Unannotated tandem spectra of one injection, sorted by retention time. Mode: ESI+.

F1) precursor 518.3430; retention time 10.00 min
s 25-100% at m/z 515.3898	518.3416.
m 5-25% at m/z 144.0756	177.1105	516.3922.
w 0-5% at m/z 133.0882	166.0901	289.1600	333.1850	377.2115	419.2288	421.2415.

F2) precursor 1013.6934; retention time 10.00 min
s 25-100% at m/z 1013.6953.
w 0-5% at m/z 1009.7280.

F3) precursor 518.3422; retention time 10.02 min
s 25-100% at m/z 518.3414.
m 5-25% at m/z 144.0781	166.0909	515.3926	516.3939.

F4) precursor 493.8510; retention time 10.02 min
s 25-100% at m/z 133.0857	144.0776	166.0891	177.1123	188.1064	333.1872	377.2163	421.2408	481.2589.

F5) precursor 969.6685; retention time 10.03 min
s 25-100% at m/z 969.6666.
w 0-5% at m/z 177.1168.

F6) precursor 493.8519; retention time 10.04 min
s 25-100% at m/z 133.0869	144.0784	177.1118	333.1888	377.2111	437.2307	481.2641.

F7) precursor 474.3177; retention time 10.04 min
s 25-100% at m/z 471.3650	474.3175.
m 5-25% at m/z 133.0867	144.0743	177.1131	289.1661	377.2194	472.3700.

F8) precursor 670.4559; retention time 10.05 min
s 25-100% at m/z 670.4545.
w 0-5% at m/z 115.0766	117.0941	175.1363	176.1375	186.1233	233.1753	389.2526	447.2956	503.3235	505.3328	506.3394	563.3752	564.3909.

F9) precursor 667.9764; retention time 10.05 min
s 25-100% at m/z 117.0900	157.1051	175.1336	186.1250	389.2480	447.2927	448.3003	505.3351	563.3737	621.4221.
m 5-25% at m/z 115.0768	233.1753	331.2097	371.2452	429.2859	449.2883	487.3240	564.3740.

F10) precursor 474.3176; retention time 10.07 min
s 25-100% at m/z 474.3160.
m 5-25% at m/z 177.1115	333.1860	419.2180	437.2337	471.3672	472.3638.

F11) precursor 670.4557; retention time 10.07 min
s 25-100% at m/z 670.4534.
m 5-25% at m/z 389.2520	447.2925	505.3350.
w 0-5% at m/z 117.0908	175.1324	233.1791	313.2017	331.2066	390.2620	563.3681	621.4250.

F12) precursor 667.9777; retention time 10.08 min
s 25-100% at m/z 117.0905	157.1017	175.1324	215.1437	233.1750	255.1547	331.2098	389.2516	447.2926	448.2987	505.3370	506.3458	563.3730	564.3844	621.4149.

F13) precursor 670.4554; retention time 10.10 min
s 25-100% at m/z 670.4543.
m 5-25% at m/z 505.3257	621.4127.
w 0-5% at m/z 117.0895	157.1023	331.2090	389.2509	390.2515	447.2883	506.3315	563.3769.

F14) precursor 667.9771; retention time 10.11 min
s 25-100% at m/z 117.0921	157.1003	175.1347	233.1755	313.2042	331.2115	371.2428	389.2537	390.2584	447.2887	505.3339	506.3423	563.3750	621.4205.

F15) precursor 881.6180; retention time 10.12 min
s 25-100% at m/z 881.6168.
w 0-5% at m/z 177.1105.

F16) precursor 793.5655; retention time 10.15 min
s 25-100% at m/z 793.5656.
w 0-5% at m/z 177.1151	184.0729.

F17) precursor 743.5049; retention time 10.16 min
s 25-100% at m/z 743.5003.
m 5-25% at m/z 117.0909	133.0863	175.1299	177.1132	447.2890	651.4361	741.4779.
w 0-5% at m/z 186.1273.

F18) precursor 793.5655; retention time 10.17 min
s 25-100% at m/z 793.5640.
w 0-5% at m/z 133.0890.

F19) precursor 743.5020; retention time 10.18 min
s 25-100% at m/z 743.4999.
m 5-25% at m/z 117.0916	133.0859	172.1067	177.1133	205.1462	313.3105	389.2497	447.2958	477.3013	505.3300	535.3447	593.3848	710.4860	727.5613	728.5541	741.4783.
w 0-5% at m/z 221.1401	269.2842	357.3409	361.2192.

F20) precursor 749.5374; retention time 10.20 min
s 25-100% at m/z 749.5382.
w 0-5% at m/z 173.1541.

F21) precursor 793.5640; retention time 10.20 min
s 25-100% at m/z 793.5615.
w 0-5% at m/z 184.0734.

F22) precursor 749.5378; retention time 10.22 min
s 25-100% at m/z 749.5374.
w 0-5% at m/z 749.4093.

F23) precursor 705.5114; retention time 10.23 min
s 25-100% at m/z 705.5121.
w 0-5% at m/z 703.4550.

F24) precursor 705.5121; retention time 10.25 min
s 25-100% at m/z 705.5110.
w 0-5% at m/z 705.3765.

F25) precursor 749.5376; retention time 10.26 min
s 25-100% at m/z 749.5353.
w 0-5% at m/z 184.0775.

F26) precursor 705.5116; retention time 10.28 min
s 25-100% at m/z 705.5109.
w 0-5% at m/z 184.0703.

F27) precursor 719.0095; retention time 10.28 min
s 25-100% at m/z 175.1321	375.2356	447.2951	492.3205	563.3699	607.4051	716.5222.
m 5-25% at m/z 549.3625	621.4153.

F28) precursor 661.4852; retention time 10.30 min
s 25-100% at m/z 661.4850.
w 0-5% at m/z 659.4781.

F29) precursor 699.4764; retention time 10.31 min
s 25-100% at m/z 699.4724.
m 5-25% at m/z 389.2515	447.2921	505.3320.
w 0-5% at m/z 115.0746	117.0912	157.1009	175.1343	186.1201	215.1469	311.2872	313.1993	331.2077	390.2578	448.2914	503.3205	506.3377	563.3734	564.3765	621.4073	622.4154	679.4551.

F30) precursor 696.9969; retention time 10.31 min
s 25-100% at m/z 115.0764	117.0900	175.1330	186.1242	233.1744	311.2935	313.1973	331.2079	389.2514	447.2903	448.2959	503.3187	505.3374	506.3360	563.3737	621.4164	679.4603.
m 5-25% at m/z 108.0840	157.1062	371.2380	387.2376	622.4191.

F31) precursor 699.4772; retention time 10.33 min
s 25-100% at m/z 699.4758.
m 5-25% at m/z 389.2478	447.2912.
w 0-5% at m/z 117.0910	133.0867	157.1052	175.1342	186.1242	311.2946	313.1957	331.2084	371.2385	387.2294	505.3334	506.3347	563.3727	564.3732	621.4185.

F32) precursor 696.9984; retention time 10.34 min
s 25-100% at m/z 117.0931	175.1344	186.1217	215.1415	233.1756	331.2093	371.2364	389.2488	447.2934	505.3342	563.3749	621.4188	679.4604.
m 5-25% at m/z 157.1027	176.1355	372.2412	445.2758	449.3009	506.3390	564.3787	622.4174.

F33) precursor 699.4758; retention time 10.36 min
s 25-100% at m/z 699.4753.
m 5-25% at m/z 175.1307	447.2955.
w 0-5% at m/z 117.0897	186.1230	199.1686	233.1790	255.1597	311.2966	331.2108	389.2509	390.2538	505.3335	506.3380	563.3746	564.3858	621.4180	622.4267	679.4617.

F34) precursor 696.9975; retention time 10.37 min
s 25-100% at m/z 157.1023	157.1249	175.1354	233.1758	313.2032	389.2501	390.2559	447.2925	505.3324	563.3737	621.4185.
m 5-25% at m/z 117.0905	186.1207	215.1459	429.2808	506.3370	679.4554	680.4612.

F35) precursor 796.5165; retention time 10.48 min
s 25-100% at m/z 796.5145.
m 5-25% at m/z 133.0862	144.0788	166.0893	177.1136	188.1037	333.1873	794.5391.
w 0-5% at m/z 184.0736	276.1570	377.2131	397.3301	794.0260.

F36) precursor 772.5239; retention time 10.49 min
s 25-100% at m/z 133.0869	166.0916	177.1126	772.5236.
m 5-25% at m/z 144.0774	188.1031	210.1158	221.1384	232.1306	397.3299	398.3426.

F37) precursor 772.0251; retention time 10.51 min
s 25-100% at m/z 133.0860	134.0885	144.0771	166.0914	177.1131	184.0752	188.1049	210.1164	333.1867	377.2131	419.2314	772.0278.
m 5-25% at m/z 178.1185	221.1373	265.1646	358.2708	421.2455.

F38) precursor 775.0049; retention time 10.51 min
s 25-100% at m/z 775.0021.
m 5-25% at m/z 144.0766	772.5223	773.0253.
w 0-5% at m/z 133.0873	166.0884	177.1117	184.0765	188.1035	199.0944	333.1904	377.2136	485.3359	772.0200.

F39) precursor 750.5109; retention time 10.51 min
s 25-100% at m/z 750.5087.
m 5-25% at m/z 133.0864	166.0919	177.1120	188.1018	221.1402	375.2350	433.2734	491.3159	505.3354.
w 0-5% at m/z 134.0894	144.0771	155.1013	179.1177	186.1243	201.1099	265.1680	377.2145	389.2461	421.2406	563.3872	607.3994.

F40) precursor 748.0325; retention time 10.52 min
s 25-100% at m/z 117.0927	133.0855	144.0782	166.0906	177.1122	188.1035	232.1317	377.2172	491.3175	549.3597	563.3788	607.4058	621.4211.
m 5-25% at m/z 108.0863	175.0958	175.1293	186.1221	237.1567	389.2625	421.2351	433.2765	505.3368.

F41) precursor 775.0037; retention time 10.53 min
s 25-100% at m/z 775.0018.
m 5-25% at m/z 133.0856	144.0790	188.1018	772.5194	773.0217.
w 0-5% at m/z 232.1292.

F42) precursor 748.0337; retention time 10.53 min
s 25-100% at m/z 117.0904	133.0852	144.0752	166.0877	177.1126	184.0730	188.1014	221.1385	377.2155	505.3360	549.3613.
m 5-25% at m/z 155.0991	175.1339	199.1257	232.1324	333.1893	389.2579	421.2397	433.2751	447.2906	448.2901	723.4948.

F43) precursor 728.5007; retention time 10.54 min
s 25-100% at m/z 728.4957.
m 5-25% at m/z 117.0910	133.0860	144.0759	166.0908	177.1140	389.2508	447.2908	505.3359	621.4210.
w 0-5% at m/z 108.0865	175.1342	186.1226	188.1045	210.1189	221.1386	331.2097	377.2150	563.3786.

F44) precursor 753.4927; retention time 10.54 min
s 25-100% at m/z 750.5089	751.0106	751.5112	753.4911.
m 5-25% at m/z 133.0854	144.0800	166.0932	177.1124	221.1398	421.2360.

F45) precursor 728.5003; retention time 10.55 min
s 25-100% at m/z 728.4967.
m 5-25% at m/z 133.0870	144.0776	166.0895	177.1120	210.1163	221.1386	447.2905	505.3344	621.4202.
w 0-5% at m/z 117.0917	175.1339	178.1174	188.1027	254.1416	309.1971	333.1932	377.2114	389.2525	421.2399	563.3748	679.4532.

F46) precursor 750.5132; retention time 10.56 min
s 25-100% at m/z 133.0872	144.0787	750.5089.
m 5-25% at m/z 117.0936	157.1239	161.1186	166.0898	177.1131	188.1020	210.1160	221.1412	333.1897	377.2156	389.2536	421.2454	433.2803	447.2874	471.3235	563.3712	679.4682	747.5202	748.5151.

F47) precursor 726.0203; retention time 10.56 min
s 25-100% at m/z 117.0928	133.0872	144.0772	157.1019	166.0893	175.1334	177.1136	186.1245	210.1162	221.1371	233.1755	377.2165	389.2481	421.2424	447.2914	505.3348	563.3795	621.4179.
m 5-25% at m/z 331.2062	448.2928	564.3789	679.4616.

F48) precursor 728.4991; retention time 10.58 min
s 25-100% at m/z 728.4967.
m 5-25% at m/z 133.0862	144.0778	166.0888	177.1126	188.1027	389.2536	447.2936	505.3320	563.3766.
w 0-5% at m/z 117.0908	210.1152	221.1365	232.1295	311.2954	313.1942	333.1895	377.2137	421.2392	621.4247	679.4545	680.4594.

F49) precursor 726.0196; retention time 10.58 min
s 25-100% at m/z 117.0906	133.0858	144.0773	157.1033	157.1216	166.0892	175.1339	177.1151	186.1204	188.1023	215.1476	311.2951	313.1958	377.2127	389.2509	421.2433	447.2914	505.3321	563.3729	564.3826	621.4180	679.4564.

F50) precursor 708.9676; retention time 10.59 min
s 25-100% at m/z 708.9644.
m 5-25% at m/z 144.0781	177.1131.
w 0-5% at m/z 117.0893	133.0873	166.0896	175.1329	188.1006	210.1168	232.1273	311.2926	333.1914	377.2172	378.2238	441.3134	706.4851.

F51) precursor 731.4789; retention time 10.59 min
s 25-100% at m/z 728.4960	728.9972	729.5002	731.4781.
m 5-25% at m/z 144.0767	177.1119.
w 0-5% at m/z 188.1022	377.2181.

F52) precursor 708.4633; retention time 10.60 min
s 25-100% at m/z 708.4615.
m 5-25% at m/z 144.0767.
w 0-5% at m/z 108.0859	117.0909	133.0862	157.1208	166.0903	175.1362	177.1111	188.1031	199.0933	210.1157	221.1416	333.1907	334.1899	377.2123	378.2255	421.2408	513.3742	701.3843	705.4952	706.4910.

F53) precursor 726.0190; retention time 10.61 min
s 25-100% at m/z 117.0916	133.0864	157.1023	166.0918	175.1337	177.1132	186.1252	188.1021	215.1470	233.1743	311.2935	312.2975	331.2116	371.2370	377.2182	389.2502	447.2939	448.3001	505.3341	563.3792	621.4200	679.4565.

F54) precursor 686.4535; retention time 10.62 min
s 25-100% at m/z 686.4494.
m 5-25% at m/z 133.0871.
w 0-5% at m/z 144.0782	166.0905	177.1123	188.1054	210.1135	221.1373	232.1319	243.1177	333.1877	377.2162	413.2952	421.2409	513.3793	684.4500	684.9519.

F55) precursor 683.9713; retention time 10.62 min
s 25-100% at m/z 133.0864	144.0775	166.0889	177.1122	188.1014	210.1152	221.1357	311.2961	333.1873	377.2145.
m 5-25% at m/z 117.0906	312.2967	421.2344	463.2553	613.3286	657.3682	680.4446.

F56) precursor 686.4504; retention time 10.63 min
s 25-100% at m/z 686.4501.
w 0-5% at m/z 117.0885	131.0663	133.0865	134.0907	144.0770	166.0898	177.1124	188.1044	221.1373	232.1320	276.1565	333.1899	377.2155	419.2290	421.2344	427.3032	499.3620	551.2990	657.3649	684.4536	684.9496.

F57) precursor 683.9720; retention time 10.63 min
s 25-100% at m/z 133.0863	144.0772	166.0897	177.1133	188.1043	221.1396	311.2941	377.2139	421.2421.
m 5-25% at m/z 117.0921	199.0939	210.1180	232.1301	265.1640	312.2945	333.1888	336.2534	427.3041	463.2529	657.3644	680.4403	681.4445.

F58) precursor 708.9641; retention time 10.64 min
s 25-100% at m/z 708.9625.
m 5-25% at m/z 133.0833	144.0773	166.0902	705.5057	706.4999.
w 0-5% at m/z 108.0870	117.0916	131.0703	177.1129	188.1037	333.1883	377.2080	419.2269	421.2412	664.4405	664.9445	665.4393	701.3851.

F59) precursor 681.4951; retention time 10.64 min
s 25-100% at m/z 133.0866	144.0766	166.0894	177.1120	311.2950	679.4387.
m 5-25% at m/z 102.0666	117.0916	124.0785	188.1029	210.1176	211.0977	213.1155	221.1410	312.2987	333.1865	377.2139	421.2388	483.3607	491.3378	505.3451	657.3607.

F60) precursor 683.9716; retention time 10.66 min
s 25-100% at m/z 133.0857	144.0761	166.0903	177.1118	188.1035	311.2933	377.2159.
m 5-25% at m/z 102.0677	134.0905	210.1160	221.1390	232.1325	289.1629	312.3062	333.1874	375.1956	413.2885	421.2419	483.3583	513.3691	680.4357	681.4482.

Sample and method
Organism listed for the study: Homo sapiens
Acquired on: maXis
Material: child mattress dust
Health: no asthma
Study: Mattress Dust
Accession: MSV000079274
